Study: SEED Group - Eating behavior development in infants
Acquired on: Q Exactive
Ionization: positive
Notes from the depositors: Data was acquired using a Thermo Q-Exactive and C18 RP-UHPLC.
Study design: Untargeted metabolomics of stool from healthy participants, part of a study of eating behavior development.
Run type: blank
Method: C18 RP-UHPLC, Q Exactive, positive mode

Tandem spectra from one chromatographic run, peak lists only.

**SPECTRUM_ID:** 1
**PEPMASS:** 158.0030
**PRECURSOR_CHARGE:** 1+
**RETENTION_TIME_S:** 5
78.9972 = 8 | 97.0076 = 39 |
106.9920 = 47 | 125.0026 = 100 |
128.9507 = 5

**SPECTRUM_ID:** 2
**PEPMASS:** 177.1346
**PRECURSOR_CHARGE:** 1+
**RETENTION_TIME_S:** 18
56.9653 = 16 | 84.9598 = 8 |
131.0016 = 17 | 131.0184 = 5 |
136.9311 = 9 | 149.0123 = 66 |
153.9372 = 4 | 154.9418 = 27 |
167.0228 = 17 | 172.9524 = 100

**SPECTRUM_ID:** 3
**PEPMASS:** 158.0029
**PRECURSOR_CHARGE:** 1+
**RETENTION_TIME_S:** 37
78.9972 = 11 | 97.0076 = 40 |
106.9919 = 52 | 125.0025 = 100

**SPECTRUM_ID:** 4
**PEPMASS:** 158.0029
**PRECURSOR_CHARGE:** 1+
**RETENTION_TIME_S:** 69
78.9972 = 8 | 97.0076 = 39 |
106.9920 = 46 | 125.0026 = 100

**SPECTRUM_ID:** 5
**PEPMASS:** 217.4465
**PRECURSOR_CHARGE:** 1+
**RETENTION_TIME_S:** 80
84.9598 = 53 | 102.9703 = 11 |
161.9579 = 9 | 182.9363 = 16 |
190.0860 = 8 | 191.9413 = 57 |
194.9435 = 59 | 200.1281 = 100 |
200.9465 = 40 | 205.9393 = 9

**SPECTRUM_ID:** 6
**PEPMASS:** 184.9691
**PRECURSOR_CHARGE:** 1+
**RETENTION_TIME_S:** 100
84.9598 = 100 | 102.9703 = 19 |
117.9798 = 6 | 120.9809 = 8 |
125.9862 = 6 | 126.0550 = 10 |
143.9968 = 19 | 162.0075 = 12 |
174.9850 = 28 | 184.9694 = 93

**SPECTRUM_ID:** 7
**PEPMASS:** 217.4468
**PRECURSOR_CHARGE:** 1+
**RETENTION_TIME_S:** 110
84.9598 = 61 | 102.9702 = 14 |
182.9356 = 24 | 190.0864 = 10 |
191.9414 = 78 | 194.9436 = 58 |
199.9978 = 9 | 200.1281 = 100 |
200.9467 = 44 | 205.9389 = 11

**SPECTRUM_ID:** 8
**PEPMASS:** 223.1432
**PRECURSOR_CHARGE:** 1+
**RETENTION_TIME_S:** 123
84.9599 = 9 | 155.9748 = 10 |
176.9808 = 100 | 181.9854 = 7 |
194.9914 = 16 | 195.1493 = 9 |
199.9966 = 91 | 200.9726 = 8 |
201.0086 = 13 | 223.1430 = 9

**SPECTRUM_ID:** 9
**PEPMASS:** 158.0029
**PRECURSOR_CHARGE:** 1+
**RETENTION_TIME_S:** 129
78.9972 = 9 | 97.0076 = 40 |
106.9920 = 47 | 125.0025 = 100

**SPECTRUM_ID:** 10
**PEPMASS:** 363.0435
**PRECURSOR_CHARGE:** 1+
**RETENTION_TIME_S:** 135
84.9598 = 8 | 180.0444 = 7 |
208.0395 = 27 | 226.0501 = 12 |
305.1566 = 9 | 317.0360 = 7 |
335.0482 = 41 | 353.0594 = 100 |
354.0622 = 8 | 363.0437 = 52

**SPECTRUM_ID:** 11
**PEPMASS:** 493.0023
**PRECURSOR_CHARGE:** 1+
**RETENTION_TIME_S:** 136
232.9278 = 16 | 250.9383 = 6 |
353.0589 = 31 | 371.0696 = 31 |
409.0164 = 9 | 427.0279 = 17 |
433.2121 = 5 | 446.9963 = 20 |
465.0059 = 100 | 483.0177 = 32

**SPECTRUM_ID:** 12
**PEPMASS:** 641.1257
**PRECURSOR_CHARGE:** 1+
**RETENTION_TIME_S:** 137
208.0397 = 9 | 317.0371 = 4 |
335.0486 = 31 | 353.0594 = 93 |
363.0439 = 56 | 364.0458 = 4 |
371.0701 = 100 | 381.0545 = 14 |
595.1216 = 14 | 613.1330 = 17

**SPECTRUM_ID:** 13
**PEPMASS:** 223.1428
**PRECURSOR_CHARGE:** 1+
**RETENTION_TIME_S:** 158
84.9598 = 6 | 155.9746 = 6 |
174.9841 = 7 | 176.9807 = 100 |
181.9862 = 6 | 194.9911 = 16 |
195.1497 = 7 | 199.9965 = 90 |
201.0097 = 7 | 223.1463 = 5

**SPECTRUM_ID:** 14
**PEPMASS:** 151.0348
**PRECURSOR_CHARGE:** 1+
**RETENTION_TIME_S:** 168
82.0139 = 9 | 86.9928 = 10 |
100.0243 = 51 | 105.0033 = 25 |
110.0085 = 9 | 118.0349 = 17 |
122.0192 = 8 | 128.0193 = 100 |
129.0201 = 8 | 146.0298 = 18

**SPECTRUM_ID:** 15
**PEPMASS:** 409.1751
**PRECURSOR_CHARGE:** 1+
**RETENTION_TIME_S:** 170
189.0435 = 5 | 247.0856 = 15 |
265.0952 = 5 | 305.1261 = 17 |
363.1692 = 100 | 364.1721 = 9

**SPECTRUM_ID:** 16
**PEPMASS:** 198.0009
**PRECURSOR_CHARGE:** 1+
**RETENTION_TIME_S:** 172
106.9920 = 5 | 125.0026 = 11 |
156.9745 = 8 | 158.0030 = 6 |
174.9850 = 100 | 179.9903 = 4 |
198.0010 = 34

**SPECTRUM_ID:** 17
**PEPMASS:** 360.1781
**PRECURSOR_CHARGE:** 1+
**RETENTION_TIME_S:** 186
232.9281 = 13 | 245.0689 = 14 |
265.1592 = 11 | 301.0967 = 11 |
308.9104 = 12 | 314.8813 = 80 |
318.9033 = 100 | 332.8909 = 28 |
336.9152 = 91 | 360.1769 = 47

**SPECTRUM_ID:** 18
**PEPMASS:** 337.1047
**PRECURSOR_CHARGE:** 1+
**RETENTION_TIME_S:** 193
130.1219 = 9 | 286.9324 = 19 |
290.8968 = 55 | 295.9177 = 12 |
296.9161 = 15 | 308.9075 = 48 |
314.8801 = 16 | 314.9236 = 40 |
332.8888 = 6 | 337.1015 = 100

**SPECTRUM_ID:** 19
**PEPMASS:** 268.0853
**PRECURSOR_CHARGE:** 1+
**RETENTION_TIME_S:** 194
171.0329 = 5 | 189.0434 = 5 |
209.0484 = 5 | 227.0592 = 45 |
244.9361 = 11 | 245.0697 = 100 |
246.0734 = 4 | 263.0800 = 44

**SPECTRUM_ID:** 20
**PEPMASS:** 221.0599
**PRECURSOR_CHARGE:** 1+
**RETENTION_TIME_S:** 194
56.9653 = 5 | 84.9599 = 6 |
90.9767 = 35 | 156.9744 = 8 |
157.0173 = 6 | 174.9851 = 100 |
175.0278 = 37 | 179.9902 = 6 |
193.0385 = 13 | 198.0010 = 41

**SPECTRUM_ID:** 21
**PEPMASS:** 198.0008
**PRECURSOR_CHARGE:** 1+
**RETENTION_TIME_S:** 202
84.9598 = 4 | 106.9919 = 8 |
125.0026 = 17 | 156.9744 = 7 |
158.0030 = 8 | 174.9850 = 100 |
176.0133 = 5 | 179.9903 = 4 |
198.0009 = 38

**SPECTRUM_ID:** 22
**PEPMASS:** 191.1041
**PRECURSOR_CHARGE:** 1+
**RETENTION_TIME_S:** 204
56.9653 = 8 | 84.9598 = 100 |
102.9703 = 22 | 120.9810 = 9 |
128.0192 = 33 | 161.9581 = 12 |
175.9557 = 10 | 176.9540 = 13 |
185.9591 = 10 | 191.1039 = 15

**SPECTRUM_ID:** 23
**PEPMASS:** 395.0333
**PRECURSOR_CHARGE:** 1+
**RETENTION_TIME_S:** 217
338.8690 = 7 | 349.0263 = 7 |
352.0154 = 4 | 366.8624 = 10 |
367.0385 = 79 | 368.0436 = 6 |
370.0267 = 7 | 384.8742 = 5 |
385.0495 = 100 | 386.0541 = 6

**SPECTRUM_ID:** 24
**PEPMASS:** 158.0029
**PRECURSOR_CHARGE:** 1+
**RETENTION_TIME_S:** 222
78.9972 = 9 | 97.0076 = 40 |
106.9920 = 44 | 125.0025 = 100

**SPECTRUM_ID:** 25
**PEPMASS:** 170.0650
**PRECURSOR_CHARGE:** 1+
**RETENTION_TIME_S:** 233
84.9598 = 27 | 86.9558 = 11 |
87.9559 = 9 | 88.9526 = 100 |
97.0076 = 14 | 106.9632 = 24 |
120.0238 = 10 | 124.9737 = 11 |
130.0080 = 15 | 148.0183 = 23

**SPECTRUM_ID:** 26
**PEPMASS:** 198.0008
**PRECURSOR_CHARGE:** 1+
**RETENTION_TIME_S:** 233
84.9598 = 6 | 106.9920 = 10 |
125.0026 = 24 | 156.9745 = 7 |
158.0030 = 12 | 174.9850 = 100 |
176.0134 = 7 | 179.9902 = 4 |
198.0010 = 38

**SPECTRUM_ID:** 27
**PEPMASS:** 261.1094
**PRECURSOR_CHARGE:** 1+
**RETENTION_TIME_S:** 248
84.9599 = 9 | 90.9767 = 25 |
106.9919 = 5 | 125.0026 = 9 |
133.0649 = 19 | 237.9491 = 4 |
239.0494 = 19 | 244.9363 = 7 |
257.0601 = 47 | 261.1086 = 100

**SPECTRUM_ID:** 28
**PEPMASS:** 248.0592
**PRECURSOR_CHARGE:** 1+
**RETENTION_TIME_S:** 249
56.9653 = 13 | 84.9599 = 18 |
184.9693 = 73 | 201.0063 = 16 |
203.0593 = 7 | 207.9855 = 10 |
224.9270 = 8 | 225.0436 = 100 |
230.9302 = 15 | 243.0540 = 52

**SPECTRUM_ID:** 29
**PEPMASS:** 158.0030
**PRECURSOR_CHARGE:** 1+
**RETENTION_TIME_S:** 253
78.9972 = 8 | 97.0076 = 40 |
106.9919 = 43 | 125.0025 = 100

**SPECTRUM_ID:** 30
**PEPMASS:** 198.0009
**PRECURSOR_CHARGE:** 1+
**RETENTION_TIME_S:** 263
84.9599 = 9 | 97.0077 = 5 |
106.9920 = 17 | 125.0026 = 39 |
156.9745 = 7 | 158.0029 = 18 |
174.9851 = 100 | 175.9554 = 6 |
176.0132 = 11 | 198.0010 = 39

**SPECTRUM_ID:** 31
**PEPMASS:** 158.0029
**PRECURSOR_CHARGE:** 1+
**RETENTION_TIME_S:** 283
78.9972 = 7 | 97.0076 = 41 |
102.0914 = 5 | 106.9920 = 42 |
125.0026 = 100

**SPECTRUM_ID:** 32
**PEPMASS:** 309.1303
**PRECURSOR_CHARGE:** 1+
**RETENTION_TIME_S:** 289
258.9375 = 13 | 260.9148 = 5 |
268.9213 = 23 | 274.9157 = 7 |
286.9322 = 100 | 304.9427 = 7 |
309.1303 = 86

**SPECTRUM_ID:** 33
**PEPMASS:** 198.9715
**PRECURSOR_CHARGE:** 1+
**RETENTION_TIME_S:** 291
84.9598 = 19 | 97.0076 = 14 |
106.9920 = 42 | 125.0026 = 100 |
158.0029 = 46 | 174.9849 = 34 |
175.9557 = 11 | 176.0127 = 25 |
176.9808 = 9 | 184.9604 = 6

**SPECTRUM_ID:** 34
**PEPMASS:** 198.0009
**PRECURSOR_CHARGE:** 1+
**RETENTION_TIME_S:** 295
84.9598 = 16 | 97.0077 = 8 |
106.9920 = 29 | 125.0026 = 60 |
156.9743 = 7 | 158.0029 = 27 |
174.9850 = 100 | 175.9557 = 9 |
176.0128 = 15 | 198.0010 = 42

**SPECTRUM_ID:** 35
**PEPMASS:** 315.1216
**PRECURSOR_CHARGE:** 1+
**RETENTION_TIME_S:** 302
84.9597 = 6 | 105.0337 = 16 |
133.0646 = 6 | 149.0599 = 100 |
150.0632 = 6 | 204.9333 = 4 |
232.9286 = 20 | 250.9387 = 13

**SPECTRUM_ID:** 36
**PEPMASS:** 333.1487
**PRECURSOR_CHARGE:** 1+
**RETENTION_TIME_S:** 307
149.0597 = 7 | 243.1267 = 20 |
261.1371 = 8 | 269.1058 = 25 |
287.1163 = 100 | 288.1195 = 7 |
305.1267 = 9

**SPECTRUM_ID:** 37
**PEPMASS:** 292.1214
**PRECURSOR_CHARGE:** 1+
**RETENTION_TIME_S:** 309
84.9598 = 9 | 133.0647 = 7 |
225.1166 = 7 | 233.9178 = 7 |
242.9235 = 9 | 243.1269 = 32 |
261.1359 = 14 | 269.1049 = 22 |
287.1163 = 100 | 288.1195 = 6

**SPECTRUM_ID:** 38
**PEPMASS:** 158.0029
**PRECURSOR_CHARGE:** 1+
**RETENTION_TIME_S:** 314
78.9972 = 7 | 97.0076 = 39 |
106.9920 = 41 | 125.0026 = 100

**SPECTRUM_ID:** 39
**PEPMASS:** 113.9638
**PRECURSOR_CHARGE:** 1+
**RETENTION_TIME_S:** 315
62.0241 = 4 | 71.0294 = 100 |
72.9374 = 6 | 80.0346 = 18 |
100.0242 = 4

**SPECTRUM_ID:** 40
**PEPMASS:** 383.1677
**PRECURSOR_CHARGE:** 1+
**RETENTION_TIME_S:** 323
119.0856 = 17 | 121.0625 = 76 |
123.0418 = 76 | 135.0780 = 21 |
137.0574 = 100 | 164.0809 = 14 |
179.0681 = 39 | 296.8707 = 25 |
314.8821 = 96 | 332.8912 = 35

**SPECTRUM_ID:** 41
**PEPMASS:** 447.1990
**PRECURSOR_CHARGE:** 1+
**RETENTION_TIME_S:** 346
133.0648 = 13 | 149.0598 = 23 |
365.1457 = 4 | 383.1573 = 4 |
401.1670 = 35 | 419.1776 = 100 |
420.1797 = 11 | 437.1886 = 11 |
442.1930 = 5

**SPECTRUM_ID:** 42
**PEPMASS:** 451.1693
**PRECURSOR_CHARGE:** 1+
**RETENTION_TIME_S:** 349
172.1804 = 4 | 336.8642 = 8 |
354.8766 = 10 | 387.1526 = 23 |
405.1617 = 92 | 423.1705 = 22 |
425.8681 = 4 | 428.1729 = 12 |
451.1721 = 100

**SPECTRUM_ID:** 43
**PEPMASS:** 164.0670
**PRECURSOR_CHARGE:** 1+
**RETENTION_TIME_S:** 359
82.0139 = 14 | 84.9599 = 11 |
100.0244 = 100 | 101.0257 = 7 |
105.0336 = 13 | 113.9638 = 13 |
118.0350 = 38 | 121.0649 = 13 |
131.9744 = 8 | 164.0705 = 8

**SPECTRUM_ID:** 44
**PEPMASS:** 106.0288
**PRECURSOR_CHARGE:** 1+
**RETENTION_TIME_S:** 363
56.9653 = 19 | 64.9277 = 8 |
64.9551 = 100 | 74.0078 = 6 |
83.0130 = 46 | 84.0152 = 6 |
84.9598 = 6 | 88.0758 = 5 |
92.0181 = 29

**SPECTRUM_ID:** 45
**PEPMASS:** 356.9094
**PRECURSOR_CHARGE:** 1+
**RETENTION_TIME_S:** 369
90.9767 = 100 | 220.9346 = 59 |
288.9215 = 22

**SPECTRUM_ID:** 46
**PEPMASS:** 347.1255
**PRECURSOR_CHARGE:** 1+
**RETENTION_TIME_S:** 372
62.0486 = 4 | 69.0973 = 4 |
81.0702 = 6 | 84.0812 = 5 |
90.8812 = 5 | 123.1169 = 10 |
300.8853 = 9 | 314.1928 = 5 |
347.1263 = 100

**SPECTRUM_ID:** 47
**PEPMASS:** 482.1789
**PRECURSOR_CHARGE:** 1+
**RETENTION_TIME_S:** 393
79.0156 = 24 | 86.0963 = 4 |
157.0626 = 100 | 158.0659 = 5 |
213.0891 = 45 | 227.1998 = 5 |
301.1058 = 5 | 405.1671 = 6

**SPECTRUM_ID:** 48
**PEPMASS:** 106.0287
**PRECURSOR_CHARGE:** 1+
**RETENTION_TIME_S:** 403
56.9652 = 11 | 64.9277 = 8 |
64.9551 = 100 | 83.0129 = 46 |
84.9599 = 7 | 92.0182 = 26

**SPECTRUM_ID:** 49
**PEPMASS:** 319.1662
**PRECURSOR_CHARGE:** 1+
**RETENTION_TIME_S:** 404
57.0705 = 7 | 90.9762 = 8 |
101.9003 = 7 | 202.1884 = 7 |
255.1276 = 8 | 273.1375 = 9 |
278.9016 = 15 | 300.8845 = 9 |
319.1679 = 100

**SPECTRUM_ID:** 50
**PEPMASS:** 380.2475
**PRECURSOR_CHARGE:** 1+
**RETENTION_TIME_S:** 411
89.0600 = 6 | 321.2097 = 45 |
322.2148 = 5 | 339.2212 = 100 |
340.2241 = 7 | 357.2318 = 50 |
358.2350 = 6 | 375.2435 = 5

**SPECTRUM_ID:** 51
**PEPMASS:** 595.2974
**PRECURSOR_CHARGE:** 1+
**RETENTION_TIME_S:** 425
89.0594 = 9 | 287.0358 = 18 |
305.0460 = 29 | 475.1931 = 14 |
531.2584 = 5 | 549.2665 = 49 |
550.2697 = 5 | 567.2766 = 100 |
568.2777 = 14

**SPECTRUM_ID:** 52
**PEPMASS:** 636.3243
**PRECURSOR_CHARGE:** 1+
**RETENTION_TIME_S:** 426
184.0734 = 9 | 287.0366 = 6 |
305.0458 = 16 | 419.1295 = 6 |
475.1942 = 11 | 513.2460 = 7 |
549.2656 = 40 | 567.2764 = 100 |
568.2797 = 10 | 590.2927 = 6

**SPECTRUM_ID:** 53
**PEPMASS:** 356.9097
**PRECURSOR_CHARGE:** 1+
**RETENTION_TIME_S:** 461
90.9767 = 100 | 220.9347 = 64 |
288.9221 = 25 | 320.8595 = 9

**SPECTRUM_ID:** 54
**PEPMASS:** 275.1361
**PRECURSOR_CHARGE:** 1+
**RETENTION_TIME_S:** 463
90.9764 = 8 | 99.9871 = 12 |
117.9972 = 7 | 189.0781 = 8 |
275.1360 = 100

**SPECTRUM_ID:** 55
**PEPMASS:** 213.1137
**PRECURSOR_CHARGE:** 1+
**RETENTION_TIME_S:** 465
72.0811 = 82 | 84.0810 = 47 |
84.9599 = 98 | 86.0965 = 100 |
91.9278 = 51 | 157.0266 = 60 |
158.9275 = 59 | 176.9377 = 52 |
184.2065 = 49 | 198.1483 = 61

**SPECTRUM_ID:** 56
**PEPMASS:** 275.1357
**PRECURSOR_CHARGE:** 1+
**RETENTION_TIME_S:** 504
62.0186 = 4 | 65.0472 = 4 |
72.9080 = 4 | 77.9293 = 4 |
86.0427 = 4 | 230.1823 = 5 |
275.1357 = 100

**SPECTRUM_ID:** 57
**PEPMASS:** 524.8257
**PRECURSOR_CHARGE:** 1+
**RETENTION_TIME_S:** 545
184.8891 = 100 | 230.1032 = 5 |
252.8761 = 48 | 320.8642 = 37 |
388.8478 = 5
